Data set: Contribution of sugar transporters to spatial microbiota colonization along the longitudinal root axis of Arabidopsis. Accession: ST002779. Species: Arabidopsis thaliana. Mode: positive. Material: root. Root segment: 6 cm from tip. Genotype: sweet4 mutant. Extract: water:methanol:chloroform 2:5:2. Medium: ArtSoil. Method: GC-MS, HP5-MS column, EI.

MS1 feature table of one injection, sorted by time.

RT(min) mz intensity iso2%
13.25 190.1 1.5e4 -
13.25 126.1 1.5e4 -
13.25 130.0 1.2e4 -
13.25 188.1 1.2e4 -
13.25 221.1 9.7e3 12
13.25 116.0 6.5e3 -
13.25 230.1 6.4e3 -
13.25 329.1 6.3e3 -
13.25 304.1 6.3e3 -
13.25 132.0 5.5e3 -
13.25 158.0 4.9e3 -
13.25 115.0 4.5e3 -
13.25 202.1 4.4e3 -
13.25 260.1 3.0e3 -
13.25 215.1 2.5e3 -
13.25 246.1 2.5e3 -
13.25 330.1 2.5e3 -
13.25 173.0 2.1e3 -
13.26 344.2 8.9e3 -
13.26 101.0 8.7e3 -
13.26 345.2 8.2e3 -
13.26 139.1 8.0e3 -
13.26 211.1 7.6e3 -
13.26 291.1 7.0e3 -
13.26 72.1 6.9e3 -
13.26 306.1 6.9e3 -
13.26 100.0 6.6e3 -
13.26 113.0 6.6e3 -
13.26 245.1 6.1e3 -
13.26 244.1 6.1e3 -
13.26 305.1 6.0e3 -
13.26 301.1 4.9e3 -
13.26 200.1 4.8e3 -
13.26 172.0 4.3e3 -
13.26 419.2 4.3e3 27
13.26 161.0 3.5e3 -
13.26 346.1 3.4e3 -
13.26 231.1 3.4e3 -
13.26 163.0 3.2e3 -
13.26 145.1 3.2e3 -
13.26 423.2 3.1e3 -
13.26 114.0 3.1e3 -
13.26 135.0 3.0e3 -
13.26 255.1 2.9e3 -
13.26 292.1 2.8e3 -
13.26 434.2 2.8e3 -
13.26 112.0 2.8e3 -
13.26 154.0 2.8e3 -
13.26 201.0 2.7e3 -
13.26 84.0 2.6e3 -
13.26 142.0 2.3e3 -
13.26 288.1 2.3e3 -
13.26 140.0 2.2e3 -
13.26 187.0 2.1e3 -
13.26 347.1 2.0e3 17
13.26 83.0 1.9e3 -
13.26 272.1 1.9e3 -
13.26 170.0 1.9e3 -
13.26 422.2 6.1e3 -
13.26 175.1 5.8e3 -
13.26 89.0 5.1e3 -
13.26 143.0 4.9e3 -
13.26 171.0 3.8e3 -
13.26 102.0 3.5e3 -
13.26 214.0 3.5e3 -
13.26 177.0 3.4e3 -
13.26 160.0 3.3e3 -
13.26 395.2 3.2e3 21
13.26 159.0 2.4e3 -
13.26 87.0 2.3e3 -
13.26 331.1 2.2e3 -
13.26 99.0 1.9e3 -
13.26 81.0 1.8e3 -
13.27 186.1 6.7e3 -
13.28 86.0 2.0e3 -
13.28 174.1 1.6e4 -
13.28 176.0 2.3e3 -
13.28 241.0 1.9e3 -
13.30 257.1 6.3e3 19
13.30 188.0 5.0e3 -
13.37 271.2 1.9e3 -
13.38 295.1 4.6e3 13
13.39 351.1 2.2e3 14
13.40 305.1 1.9e3 -
13.41 333.1 2.7e3 -
13.42 205.1 1.2e4 -
13.42 217.1 8.6e3 15
13.42 394.2 3.5e3 25
13.42 189.0 2.6e3 -
13.42 319.1 1.9e3 -
13.42 101.0 4.7e3 -
13.43 116.1 1.1e4 -
13.43 87.0 2.6e3 -
13.43 88.0 2.1e3 -
13.43 103.0 8.1e3 -
13.43 161.1 5.4e3 17
13.48 259.1 1.2e4 12
13.48 231.1 6.7e3 -
13.48 97.0 2.2e3 -
13.49 349.2 1.0e4 21
13.50 187.0 2.1e3 -
13.51 171.0 1.6e4 -
13.51 186.1 5.9e3 -
13.51 243.1 1.6e4 -
13.52 430.1 1.9e3 -
13.52 307.1 1.5e4 14
13.52 393.1 5.6e3 -
13.52 277.1 3.9e3 -
13.52 306.1 3.7e3 -
13.52 192.0 1.8e3 -
13.52 394.2 1.4e4 24
13.52 319.1 1.3e4 17
13.52 117.0 1.3e4 -
13.52 189.0 1.1e4 -
13.52 191.0 7.5e3 -
13.52 305.1 5.5e3 -
13.52 322.1 3.8e3 15
13.52 511.2 3.4e3 -
13.52 331.1 2.7e3 -
13.52 421.2 2.4e3 -
13.52 379.1 2.4e3 18
13.53 266.0 2.2e3 -
13.53 315.1 1.3e4 -
13.53 445.2 9.8e3 22
13.53 211.0 7.9e3 -
13.53 256.0 5.6e3 -
13.53 328.1 3.7e3 -
13.53 285.0 3.0e3 -
13.53 370.1 8.9e3 17
13.53 387.1 4.7e3 -
13.53 341.1 3.8e3 -
13.53 241.0 3.3e3 -
13.53 314.1 3.3e3 -
13.53 373.1 3.0e3 20
13.53 389.1 2.5e3 -
13.53 225.0 2.1e3 -
13.55 168.0 1.9e3 -
13.56 329.1 3.0e3 -
13.56 110.0 1.8e3 -
13.56 228.1 1.5e4 -
13.56 146.1 1.3e4 -
13.56 101.0 1.2e4 -
13.56 83.0 1.2e4 -
13.56 344.2 1.2e4 -
13.56 140.0 1.0e4 -
13.56 173.1 1.0e4 -
13.56 113.0 1.0e4 -
13.56 112.0 8.9e3 -
13.56 84.0 8.8e3 -
13.56 172.1 8.5e3 -
13.56 174.0 5.9e3 -
13.56 102.0 5.9e3 -
13.56 61.0 5.5e3 -
13.56 202.1 5.1e3 -
13.56 98.0 5.0e3 -
13.56 183.0 4.5e3 -
13.56 213.1 4.4e3 -
13.56 141.0 4.3e3 -
13.56 200.0 3.5e3 -
13.56 118.0 3.3e3 -
13.56 90.0 3.0e3 -
13.56 162.1 2.9e3 -
13.56 212.0 2.8e3 -
13.56 161.0 2.3e3 -
13.56 176.0 2.1e3 -
13.56 82.0 2.1e3 -
13.56 276.1 1.9e3 -
13.56 216.1 1.7e4 -
13.56 244.1 1.6e4 -
13.56 72.1 1.5e4 -
13.56 272.1 1.1e4 -
13.56 231.1 1.1e4 -
13.56 291.1 9.1e3 -
13.56 134.0 8.7e3 -
13.56 221.1 8.4e3 -
13.56 144.1 7.7e3 -
13.56 86.0 5.4e3 -
13.56 259.1 4.9e3 -
13.56 167.0 4.9e3 -
13.56 99.1 4.0e3 -
13.56 214.1 3.9e3 -
13.56 70.0 3.8e3 -
13.56 190.0 3.8e3 -
13.56 153.0 3.6e3 -
13.56 119.0 3.4e3 -
13.56 346.1 3.3e3 -
13.56 175.0 3.1e3 -
13.56 71.0 3.1e3 -
13.56 160.0 2.9e3 -
13.56 239.0 2.8e3 -
13.56 87.0 2.7e3 -
13.56 91.0 2.4e3 -
13.56 304.1 2.4e3 -
13.56 240.0 2.3e3 -
13.56 186.0 2.2e3 -
13.56 330.1 1.8e3 -
13.57 258.1 1.1e4 -
13.57 85.0 4.0e3 -
13.57 135.0 4.0e3 -
13.57 89.0 3.6e3 -
13.57 105.0 2.8e3 -
13.57 187.0 2.0e3 -
13.57 201.0 1.9e3 -
13.57 345.1 6.3e3 -
13.57 151.0 2.3e3 -
13.57 243.1 1.1e4 -
13.57 169.1 9.2e3 -
13.57 143.0 8.1e3 -
13.57 318.1 4.9e3 -
13.57 317.1 4.5e3 -
13.57 215.0 4.0e3 -
13.57 255.1 3.6e3 -
13.57 177.0 2.7e3 -
13.57 81.0 2.4e3 -
13.57 185.0 2.2e3 -
13.57 111.0 1.8e3 -
13.57 66.9 1.8e3 -
13.58 331.1 4.9e3 -
13.58 163.0 4.3e3 -
13.58 271.1 2.6e3 -
13.58 170.0 2.1e3 -
13.58 332.1 2.0e3 -
13.58 435.1 2.3e3 26
13.59 309.1 5.5e3 8
13.59 253.0 3.1e3 -
13.62 292.1 1.6e4 16
13.62 333.1 3.5e3 -
13.62 277.1 1.8e3 -
13.64 204.1 1.0e4 -
13.64 247.1 5.1e3 -
13.67 332.1 2.1e3 -
13.68 317.1 5.3e3 19
13.68 201.1 3.9e3 -
13.68 152.0 2.1e3 -
13.68 97.0 2.1e3 -
13.69 221.0 9.1e3 12
13.69 140.0 2.7e3 -
13.69 104.0 2.3e3 -
13.69 310.0 2.2e3 -
13.69 193.0 2.1e3 -
13.69 251.1 5.4e3 -
13.69 247.1 5.2e3 19
13.69 252.0 1.8e3 -
13.69 257.1 1.3e4 16
13.69 356.0 2.5e3 -
13.69 220.0 2.3e3 -
13.70 188.1 9.1e3 -
13.70 359.1 1.9e3 -
13.73 174.0 2.3e3 -
13.74 205.1 3.9e3 -
13.74 146.1 2.9e3 -
13.75 333.1 3.0e3 20
13.75 276.1 2.4e3 -
13.75 307.1 4.0e3 -
13.75 277.1 2.3e3 -
13.75 305.1 3.2e3 -
13.79 281.0 1.9e3 -
13.80 146.1 2.6e3 -
13.80 280.1 2.2e3 -
13.80 118.0 4.6e3 -
13.81 309.0 2.1e3 -
13.84 116.0 3.0e3 -
13.84 219.0 3.0e3 -
13.84 89.0 2.7e3 -
13.84 346.1 2.6e3 24
13.84 186.0 2.5e3 -
13.84 133.0 9.1e3 -
13.84 191.0 3.9e3 -
13.84 82.0 2.9e3 -
13.84 216.1 2.2e3 -
13.84 68.0 2.1e3 -
13.84 307.1 2.1e3 -
13.85 128.1 1.7e4 -
13.85 244.1 1.7e4 12
13.85 258.1 9.6e3 16
13.85 302.1 7.7e3 16
13.85 172.1 6.0e3 -
13.85 129.0 5.9e3 -
13.85 115.1 4.3e3 -
13.85 156.0 4.0e3 -
13.85 218.0 3.8e3 -
13.85 182.0 2.0e3 -
13.85 174.0 1.8e3 -
13.85 392.2 1.0e4 21
13.85 189.0 3.2e3 -
13.85 451.2 2.6e3 20
13.85 154.0 2.4e3 -
13.85 276.1 4.8e3 -
13.85 256.0 1.9e3 -
13.87 255.1 2.7e3 -
13.89 429.1 2.6e3 -
13.89 221.0 2.4e3 -
13.92 246.1 4.3e3 -
13.92 270.0 3.4e3 -
13.92 305.1 2.9e3 -
13.92 255.0 1.9e3 -
13.93 299.0 4.7e3 24
13.93 357.1 4.1e3 25
13.93 227.0 2.8e3 -
13.93 230.0 2.5e3 -
13.93 315.1 2.4e3 -
13.94 392.1 1.9e3 -
13.95 370.1 1.9e3 19
13.96 193.0 3.7e3 -
13.97 142.1 6.0e3 -
13.97 174.1 4.1e3 -
13.98 203.0 2.1e3 -
13.98 175.0 1.9e3 -
13.99 146.1 3.6e3 -
13.99 256.1 3.5e3 -
13.99 157.0 4.8e3 -
14.00 219.0 2.9e3 -
14.00 117.0 8.8e3 -
14.01 333.1 8.3e3 19
14.01 143.0 6.2e3 -
14.01 207.0 5.8e3 -
14.01 292.1 5.2e3 16
14.01 171.0 2.9e3 -
14.01 141.0 2.6e3 -
14.01 244.1 2.1e3 -
14.01 60.9 2.0e3 -
14.01 145.0 1.9e3 -
14.01 133.0 1.6e4 -
14.01 129.0 1.6e4 -
14.01 67.0 7.5e3 -
14.01 319.1 7.2e3 19
14.01 185.0 6.8e3 15
14.01 229.1 6.0e3 -
14.01 72.1 5.7e3 -
14.01 301.1 5.3e3 -
14.01 215.0 4.5e3 -
14.01 218.0 4.4e3 -
14.01 116.0 3.5e3 -
14.01 163.0 3.2e3 -
14.01 134.9 2.7e3 -
14.01 331.1 2.7e3 -
14.01 245.0 2.5e3 -
14.01 201.0 2.4e3 -
14.01 139.0 2.2e3 -
14.01 437.1 2.2e3 18
14.01 119.0 2.1e3 -
14.01 216.0 1.9e3 -
14.01 169.0 1.9e3 -
14.01 392.2 1.9e3 -
14.01 302.0 1.9e3 -
14.01 221.1 1.5e4 15
14.01 217.1 1.4e4 -
14.01 231.1 1.3e4 18
14.01 285.0 7.1e3 28
14.01 115.0 6.4e3 -
14.01 303.1 6.0e3 -
14.01 189.0 4.5e3 -
14.01 190.0 3.8e3 -
14.01 99.0 2.9e3 -
14.01 111.0 2.6e3 -
14.01 230.1 2.1e3 -
14.02 156.0 1.8e3 -
14.03 281.0 1.9e3 -
14.07 242.1 2.1e3 -
14.08 160.1 4.3e3 -
14.08 116.0 2.2e3 -
14.08 132.0 8.5e3 -
14.08 201.0 2.4e3 -
14.08 257.1 2.0e3 -
14.09 129.0 7.6e3 -
14.09 145.0 5.6e3 -
14.09 204.1 6.1e3 -
14.10 217.1 1.3e4 -
14.10 191.0 4.0e3 -
14.10 437.2 1.8e3 -
14.10 218.1 4.8e3 -
14.10 193.0 1.8e3 -
14.10 209.1 4.9e3 -
14.10 224.1 4.7e3 -
14.10 119.0 2.1e3 -
14.11 118.1 6.1e3 -
14.11 189.0 2.6e3 -
14.11 219.1 3.8e3 -
14.11 231.1 2.5e3 -
14.12 293.1 3.5e3 -
14.12 305.1 3.4e3 -
14.12 254.1 2.4e3 -
14.12 292.1 1.0e4 -
14.12 333.1 9.7e3 16
14.20 174.0 1.9e3 -
14.21 160.0 2.0e3 -
14.22 254.1 2.6e3 -
14.26 379.2 2.9e3 18
14.27 218.1 3.8e3 -
14.28 103.0 9.6e3 -
14.28 205.1 5.0e3 -
14.28 189.0 4.0e3 -
14.28 143.0 3.6e3 -
14.28 163.0 2.1e3 -
14.28 261.1 2.1e3 -
14.28 244.1 2.0e3 -
14.29 157.0 1.7e4 10
14.29 316.1 1.6e4 12
14.29 133.0 1.5e4 -
14.29 129.0 8.5e3 -
